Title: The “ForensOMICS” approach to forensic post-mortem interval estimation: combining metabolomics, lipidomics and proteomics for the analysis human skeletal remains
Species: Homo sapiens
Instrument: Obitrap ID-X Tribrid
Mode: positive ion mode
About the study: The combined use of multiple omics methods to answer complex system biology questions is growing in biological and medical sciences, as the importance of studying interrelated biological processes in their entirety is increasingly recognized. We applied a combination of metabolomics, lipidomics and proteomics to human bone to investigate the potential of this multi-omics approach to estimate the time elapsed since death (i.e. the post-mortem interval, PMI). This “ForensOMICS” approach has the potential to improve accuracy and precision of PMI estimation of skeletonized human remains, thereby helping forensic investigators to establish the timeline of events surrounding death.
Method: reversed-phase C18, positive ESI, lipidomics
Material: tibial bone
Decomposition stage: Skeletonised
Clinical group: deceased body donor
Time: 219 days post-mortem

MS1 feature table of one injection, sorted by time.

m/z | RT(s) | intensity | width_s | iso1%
707.490 | 291 | 1.7e5 | 11 | -
551.465 | 293 | 3.8e5 | 7 | -
517.344 | 293 | 3.0e5 | 6 | -
1112.734 | 293 | 2.3e5 | 5 | 75
509.698 | 293 | 2.2e5 | 3 | 100
472.415 | 293 | 2.0e5 | 8 | 32
910.123 | 293 | 1.8e5 | 5 | -
786.624 | 293 | 1.6e5 | 6 | -
562.401 | 294 | 6.7e5 | 5 | -
738.609 | 294 | 6.0e5 | 3 | 40
771.050 | 294 | 4.2e5 | 3 | -
691.537 | 294 | 3.4e5 | 5 | 49
778.641 | 294 | 3.2e5 | 6 | 52
1089.659 | 294 | 3.1e5 | 5 | 99
1037.773 | 294 | 3.0e5 | 3 | -
946.152 | 294 | 2.9e5 | 3 | -
1169.851 | 294 | 2.7e5 | 3 | -
719.567 | 294 | 2.6e5 | 6 | 57
880.614 | 294 | 2.4e5 | 3 | -
1115.675 | 294 | 2.3e5 | 6 | -
837.088 | 294 | 2.2e5 | 3 | -
822.572 | 294 | 2.2e5 | 6 | -
624.956 | 294 | 2.1e5 | 5 | -
1053.767 | 294 | 2.0e5 | 3 | -
627.436 | 294 | 1.9e5 | 3 | -
757.034 | 294 | 1.8e5 | 3 | -
693.550 | 294 | 1.7e5 | 5 | -
431.352 | 294 | 4.5e5 | 4 | 26
736.593 | 294 | 4.0e5 | 5 | 40
1096.789 | 294 | 2.5e5 | 3 | -
514.376 | 294 | 1.9e5 | 4 | 71
1059.708 | 297 | 2.0e5 | 11 | -
744.560 | 298 | 2.3e5 | 6 | -
460.361 | 298 | 1.7e5 | 6 | -
745.564 | 300 | 2.0e5 | 5 | -
510.436 | 301 | 7.5e5 | 6 | -
948.717 | 301 | 6.2e5 | 6 | -
901.623 | 301 | 5.4e5 | 4 | -
598.487 | 301 | 4.3e5 | 6 | 43
1033.693 | 301 | 4.3e5 | 8 | 79
